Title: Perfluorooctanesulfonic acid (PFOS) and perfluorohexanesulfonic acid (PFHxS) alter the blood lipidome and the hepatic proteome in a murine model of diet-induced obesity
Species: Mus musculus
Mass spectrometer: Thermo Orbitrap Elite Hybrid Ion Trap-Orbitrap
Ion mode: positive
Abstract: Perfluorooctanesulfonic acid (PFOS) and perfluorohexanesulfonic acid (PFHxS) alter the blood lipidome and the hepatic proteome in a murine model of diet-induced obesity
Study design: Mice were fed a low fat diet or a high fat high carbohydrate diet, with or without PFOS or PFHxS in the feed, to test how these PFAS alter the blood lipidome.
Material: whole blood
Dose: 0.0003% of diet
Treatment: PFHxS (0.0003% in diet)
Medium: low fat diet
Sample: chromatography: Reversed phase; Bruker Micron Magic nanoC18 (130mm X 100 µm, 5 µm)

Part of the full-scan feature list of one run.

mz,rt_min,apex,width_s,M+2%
467.102,0.10,1.4e5,15,17
541.121,0.10,4.2e4,15,-
366.109,0.18,4.1e4,17,-
393.297,0.18,1.8e4,17,-
479.278,0.25,2.0e4,26,-
466.609,0.33,1.9e4,22,-
365.105,0.47,6.9e5,28,-
351.178,0.47,8.5e4,13,-
391.194,0.47,5.8e4,17,-
419.227,0.47,5.5e4,17,-
375.201,0.47,4.9e4,17,-
367.173,0.47,4.6e4,17,-
406.218,0.47,4.0e4,17,-
429.889,0.47,4.0e4,17,-
353.157,0.47,3.9e4,17,-
384.205,0.47,3.8e4,17,-
465.218,0.47,3.6e4,17,-
463.253,0.47,3.6e4,17,-
362.191,0.47,3.6e4,17,-
444.899,0.47,3.6e4,17,-
415.193,0.47,3.4e4,17,-
369.188,0.47,3.3e4,26,-
559.516,0.47,3.2e4,17,-
459.221,0.47,3.1e4,17,-
381.189,0.47,3.1e4,17,-
383.295,0.47,3.0e4,13,-
518.276,0.47,2.9e4,17,-
371.168,0.47,2.8e4,17,-
536.280,0.47,2.8e4,17,-
527.294,0.47,2.7e4,17,-
507.279,0.47,2.7e4,17,-
723.491,0.47,2.7e4,17,-
428.231,0.47,2.6e4,17,-
979.527,0.47,2.5e4,26,-
509.244,0.47,2.4e4,13,-
405.205,0.47,2.4e4,17,-
547.272,0.47,2.4e4,17,-
571.320,0.47,2.4e4,17,-
393.084,0.47,2.4e4,17,-
390.182,0.47,2.3e4,17,-
417.209,0.47,2.3e4,17,-
803.422,0.47,2.3e4,26,-
441.298,0.47,2.2e4,17,-
763.429,0.47,2.2e4,17,-
379.173,0.47,2.1e4,26,-
917.490,0.47,2.1e4,22,-
468.102,0.47,2.1e4,17,-
363.163,0.47,2.1e4,17,-
503.246,0.47,2.0e4,17,-
514.769,0.47,2.0e4,17,-
615.346,0.47,2.0e4,13,-
759.396,0.47,2.0e4,17,-
936.504,0.47,1.9e4,26,-
483.268,0.47,1.9e4,17,-
439.241,0.47,1.8e4,17,-
409.115,0.47,1.8e4,26,-
415.212,0.47,1.8e4,17,-
746.420,0.47,1.8e4,13,-
612.828,0.47,1.7e4,22,-
1023.553,0.47,1.7e4,26,-
480.250,0.47,1.7e4,13,-
423.738,0.47,1.6e4,13,-
503.935,0.47,1.5e4,22,-
502.263,0.47,1.5e4,17,-
393.713,0.47,1.5e4,17,-
591.297,0.47,1.5e4,17,-
474.585,0.47,1.5e4,22,-
409.276,0.54,2.1e4,13,-
471.061,0.54,2.0e4,26,-
355.070,0.68,1.8e7,29,16
413.073,0.68,4.0e6,19,11
393.210,0.68,1.3e6,38,-
489.071,0.68,1.1e6,19,-
353.070,0.68,1.1e6,15,-
426.215,0.68,6.6e5,29,-
404.202,0.68,6.5e5,38,-
382.189,0.68,4.0e5,34,-
358.066,0.68,3.5e5,26,-
565.070,0.68,2.8e5,47,-
379.264,0.68,1.5e5,19,-
381.280,0.68,1.5e5,21,-
481.262,0.75,1.9e6,33,-
437.236,0.75,1.8e6,33,-
448.228,0.75,4.7e5,29,-
501.259,0.75,3.4e5,29,-
470.241,0.75,3.0e5,29,-
492.254,0.75,2.4e5,25,-
473.915,0.75,2.0e5,15,-
503.600,0.75,1.4e5,15,-
371.227,0.75,1.3e5,19,-
435.220,0.75,1.3e5,15,-
467.102,0.75,1.2e5,19,-
469.081,0.75,1.1e5,11,-
517.941,0.75,9.1e4,11,-
398.241,0.80,1.3e7,17,-
376.259,0.80,1.2e7,21,-
393.286,0.80,1.8e5,32,-
633.150,0.86,1.1e7,47,30
523.272,0.86,6.0e5,33,-
415.253,0.86,1.9e5,25,-
459.250,0.86,1.7e5,19,-
591.358,0.86,1.4e5,36,-
415.725,0.86,1.2e5,19,-
396.068,0.86,1.1e5,23,-
426.246,0.86,1.1e5,19,-
429.089,0.93,2.3e7,29,19
351.091,0.93,6.4e6,29,10
565.283,0.93,4.8e6,51,-
477.231,0.93,2.1e6,29,-
525.288,0.93,1.9e6,44,-
415.037,0.93,1.3e6,29,-
567.298,0.93,1.1e6,44,-
578.321,0.93,8.2e5,44,-
433.204,0.93,8.1e5,33,-
587.327,0.93,7.6e5,54,-
839.174,0.93,6.4e5,58,58
589.343,0.93,4.8e5,54,-
512.281,0.93,3.8e5,25,-
523.304,0.93,3.3e5,29,-
503.306,0.93,2.8e5,29,-
490.268,0.93,2.3e5,25,-
743.405,0.93,2.1e5,61,-
639.088,0.93,1.6e5,21,-
559.131,0.97,2.3e7,58,27
689.158,0.97,1.8e7,61,34
707.168,0.97,8.5e6,53,32
609.309,0.97,4.4e6,75,-
786.600,0.97,4.1e6,79,-
1077.261,0.97,4.0e6,74,-
653.335,0.97,3.8e6,79,-
521.257,0.97,3.8e6,47,-
913.193,0.97,3.5e6,71,61
1079.260,0.97,3.4e6,74,-
697.361,0.97,2.6e6,93,-
569.314,0.97,1.8e6,47,-
741.388,0.97,1.5e6,97,-
808.583,0.97,1.5e6,97,-
589.312,0.97,1.5e6,36,-
613.340,0.97,1.4e6,51,-
633.338,0.97,1.2e6,51,-
611.325,0.97,1.2e6,47,-
655.351,0.97,1.1e6,51,-
677.365,0.97,9.3e5,58,-
622.347,0.97,9.1e5,47,-
489.056,0.97,8.8e5,51,-
545.286,0.97,8.7e5,44,-
543.301,0.97,8.4e5,47,-
657.367,0.97,8.3e5,72,-
600.334,0.97,7.9e5,47,-
413.096,0.97,7.7e5,21,-
644.360,0.97,7.0e5,47,-
699.378,0.97,6.7e5,58,-
499.275,0.97,6.5e5,47,-
427.089,0.97,6.2e5,29,-
556.308,0.97,6.1e5,47,-
563.089,0.97,5.7e5,33,-
1082.259,0.97,5.6e5,74,-
567.329,0.97,5.5e5,39,-
666.373,0.97,5.4e5,51,-
534.295,0.97,5.4e5,33,-
834.219,0.97,5.2e5,81,-
701.392,0.97,5.0e5,83,-
611.356,0.97,4.9e5,51,-
563.124,0.97,4.8e5,29,-
688.386,0.97,4.5e5,39,-
545.317,0.97,4.4e5,44,-
721.390,0.97,4.4e5,79,-
631.352,0.97,4.3e5,54,-
475.003,0.97,4.2e5,51,-
1063.252,0.97,4.2e5,63,-
633.369,0.97,4.1e5,72,-
805.554,0.97,3.7e5,93,-
675.380,0.97,3.5e5,44,-
655.382,0.97,3.5e5,65,-
400.985,0.97,3.5e5,29,-
455.249,0.97,3.4e5,29,-
479.246,0.97,3.0e5,25,-
547.332,0.97,3.0e5,40,-
574.147,0.97,2.9e5,71,-
783.166,0.97,2.8e5,29,-
830.550,0.97,2.8e5,43,-
459.280,0.97,2.8e5,40,-
677.396,0.97,2.8e5,54,-
710.398,0.97,2.7e5,48,-
503.087,0.97,2.6e5,25,-
785.183,0.97,2.5e5,72,-
745.419,0.97,2.5e5,75,-
501.291,0.97,2.5e5,40,-
433.083,0.97,2.5e5,40,-
531.118,0.97,2.3e5,40,-
705.189,0.97,2.2e5,54,-
987.231,0.97,2.1e5,21,-
455.120,0.97,2.1e5,29,-
543.100,0.97,1.9e5,36,-
756.224,0.97,1.9e5,54,-
541.121,0.97,1.8e5,25,-
719.406,0.97,1.7e5,36,-
765.416,0.97,1.7e5,33,-
732.412,0.97,1.7e5,50,-
536.165,0.97,1.6e5,29,-
699.663,0.97,1.6e5,29,-
487.092,1.03,2.3e6,21,14
409.175,1.03,1.6e6,15,-
699.407,1.03,1.5e5,47,-
735.413,1.17,2.7e5,39,-
774.484,1.17,2.3e5,29,-
730.458,1.17,2.1e5,29,-
661.655,1.17,1.7e5,25,-
648.166,1.17,1.6e5,42,-
781.187,1.22,3.8e6,72,43
718.574,1.22,4.3e5,79,-
411.094,1.29,7.3e7,14,18
425.109,1.29,5.8e6,14,13
445.120,1.29,4.4e6,39,-
608.847,1.29,7.1e5,92,-
415.088,1.29,7.0e5,10,-
563.074,1.29,5.6e5,50,-
575.843,1.29,4.1e5,39,-
641.883,1.29,4.1e5,100,-
637.108,1.29,3.9e5,39,-
709.148,1.29,3.5e5,79,-
553.830,1.29,3.4e5,36,-
611.857,1.29,3.0e5,44,-
685.909,1.29,3.0e5,93,-
549.022,1.29,2.2e5,44,-
531.817,1.29,2.0e5,36,-
505.087,1.29,1.9e5,39,-
575.143,1.29,1.9e5,50,-
605.137,1.29,1.6e5,18,-
653.375,1.34,4.0e5,105,-
579.106,1.34,2.6e5,56,-
698.663,1.34,2.3e5,43,-
676.416,1.34,2.1e5,36,-
742.210,1.34,1.9e5,54,-
675.890,1.34,1.9e5,60,-
684.203,1.40,5.5e7,67,50
760.585,1.40,1.5e7,75,9
561.111,1.40,3.6e6,18,20
758.569,1.40,1.9e6,79,-
617.119,1.40,1.4e6,31,29
734.569,1.40,8.0e5,58,-
857.185,1.40,6.3e5,39,-
780.551,1.40,5.7e5,101,-
859.183,1.40,3.6e5,26,-
598.358,1.40,3.0e5,93,-
622.408,1.40,2.9e5,43,-
814.632,1.40,2.8e5,67,-
521.118,1.40,2.7e5,60,-
587.337,1.40,2.3e5,50,-
721.184,1.40,1.9e5,53,-
732.553,1.40,1.7e5,67,-
702.213,1.46,2.7e6,53,33
1037.269,1.46,2.4e6,64,89
667.177,1.46,2.1e6,59,36
787.604,1.46,1.9e6,81,-
651.145,1.46,1.8e6,67,37
765.156,1.46,6.0e5,89,44
985.233,1.46,5.5e5,81,-
806.569,1.46,2.7e5,79,-
653.125,1.46,2.1e5,25,-
784.585,1.46,1.7e5,38,-
744.590,1.46,1.4e5,42,-
782.568,1.51,5.5e6,96,10
1078.262,1.51,3.9e6,74,-
987.212,1.51,2.8e6,77,75
1080.260,1.51,2.1e6,74,-
788.617,1.51,1.8e6,64,-
1059.251,1.51,1.4e6,75,79
1225.299,1.51,8.0e5,74,103
835.220,1.51,4.0e5,77,-
1132.293,1.51,3.2e5,56,-
805.219,1.51,3.2e5,39,-
740.926,1.51,3.0e5,68,-
786.417,1.51,2.8e5,97,-
1136.249,1.51,2.7e5,70,-
711.127,1.51,2.5e5,60,-
799.182,1.51,2.3e5,46,-
943.241,1.51,2.0e5,42,-
1135.248,1.51,1.9e5,59,-
1062.230,1.51,1.9e5,53,-
609.851,1.51,1.6e5,83,-
1003.243,1.58,4.7e7,46,90
963.251,1.58,1.4e7,50,76
855.206,1.58,5.3e6,42,56
850.251,1.58,4.9e6,54,54
1072.306,1.58,4.8e6,60,-
1054.296,1.58,4.6e6,56,84
1151.280,1.58,2.9e6,49,94
980.278,1.58,2.2e6,56,64
1111.288,1.58,1.3e6,50,-
1220.344,1.58,1.0e6,64,-
809.587,1.58,6.3e5,93,-
1130.293,1.58,4.4e5,53,-
725.164,1.58,4.3e5,57,-
1185.306,1.58,3.7e5,74,-
829.440,1.58,3.4e5,68,-
1102.335,1.58,3.4e5,42,76
726.225,1.58,3.1e5,64,-
918.188,1.58,2.3e5,67,-
719.577,1.58,2.1e5,70,-
1296.363,1.58,1.8e5,18,-
1074.305,1.63,4.1e6,60,-
1112.288,1.63,1.4e6,46,59
815.214,1.63,1.2e6,53,47
741.195,1.63,7.3e5,68,48
948.220,1.63,6.4e5,46,47
947.219,1.63,6.3e5,45,-
674.887,1.63,6.1e5,92,-
1077.301,1.63,6.0e5,60,-
696.900,1.63,5.2e5,96,-
824.485,1.63,4.4e5,60,-
1017.258,1.63,4.3e5,54,70
802.516,1.63,4.1e5,14,-
719.417,1.63,4.0e5,42,-
758.490,1.63,3.9e5,21,-
763.444,1.63,3.6e5,32,-
647.166,1.63,3.6e5,64,-
714.463,1.63,3.5e5,17,-
839.194,1.63,3.0e5,50,-
783.167,1.63,2.1e5,28,-
812.617,1.63,2.0e5,67,-
612.163,1.69,1.0e6,21,27
652.874,1.69,8.2e5,92,-
501.108,1.69,5.8e5,46,-
693.409,1.69,5.8e5,75,-
652.411,1.69,5.4e5,90,-
564.821,1.69,3.8e5,79,-
790.622,1.69,2.7e5,64,-
485.113,1.74,1.4e8,14,25
445.120,1.74,1.2e7,14,16
429.089,1.74,1.2e7,14,-
503.108,1.74,7.9e6,17,19
463.131,1.74,3.5e6,14,-
499.128,1.74,3.2e6,21,21
663.454,1.74,2.6e6,47,10
489.106,1.74,2.1e6,14,-
648.380,1.74,1.9e6,93,-
604.354,1.74,1.9e6,90,-
519.139,1.74,1.6e6,17,21
560.328,1.74,1.5e6,64,-
373.098,1.74,8.5e5,14,-
564.359,1.74,8.5e5,68,-
577.126,1.74,8.2e5,67,28
516.301,1.74,8.0e5,17,-
785.414,1.74,7.4e5,93,-
573.147,1.74,7.3e5,70,-
608.385,1.74,7.2e5,86,-
630.861,1.74,7.1e5,96,-
520.333,1.74,6.9e5,21,-
480.157,1.74,6.4e5,10,-
628.383,1.74,6.4e5,60,-
586.834,1.74,6.0e5,79,-
359.028,1.74,5.8e5,83,-
619.869,1.74,5.2e5,70,-
593.158,1.74,5.2e5,72,-
476.307,1.74,4.8e5,10,-
595.137,1.74,4.8e5,35,-
597.857,1.74,4.7e5,67,-
606.370,1.74,4.5e5,64,-
609.349,1.74,4.1e5,74,-
584.357,1.74,4.0e5,68,-
650.898,1.74,3.9e5,57,-
663.896,1.74,3.9e5,70,-
553.831,1.74,3.5e5,24,-
539.210,1.74,3.5e5,43,-
562.344,1.74,3.1e5,42,-
542.808,1.74,2.9e5,60,-
740.464,1.74,2.4e5,61,-
416.036,1.74,2.2e5,14,-
635.130,1.80,2.0e6,18,33
837.196,1.80,7.0e5,42,-
718.913,1.80,3.9e5,92,-
537.150,1.80,2.9e5,54,-
762.939,1.80,2.3e5,82,-
741.428,1.80,2.2e5,85,-
727.161,1.80,2.2e5,36,-
935.502,1.80,1.8e5,22,-
982.258,1.86,5.2e6,50,71
1073.307,1.86,4.4e6,60,-
908.239,1.86,4.0e6,60,62
776.232,1.86,3.6e6,46,48
628.195,1.86,2.6e6,47,30
692.406,1.86,1.7e6,90,-
685.436,1.86,1.4e6,54,-
736.433,1.86,1.3e6,71,-
780.459,1.86,7.6e5,67,-
857.185,1.86,7.2e5,29,54
853.229,1.86,4.7e5,29,-
848.272,1.86,4.2e5,53,-
716.436,1.86,3.7e5,57,-
642.210,1.86,2.8e5,50,-
1133.294,1.86,2.7e5,46,-
760.462,1.86,2.6e5,26,-
753.613,1.86,2.3e5,54,-
864.266,1.86,2.3e5,31,-
1078.302,1.86,2.2e5,53,-
680.481,1.86,2.2e5,25,-
790.248,1.86,2.2e5,38,-
825.488,1.86,2.0e5,18,-
1295.363,1.86,1.8e5,49,-
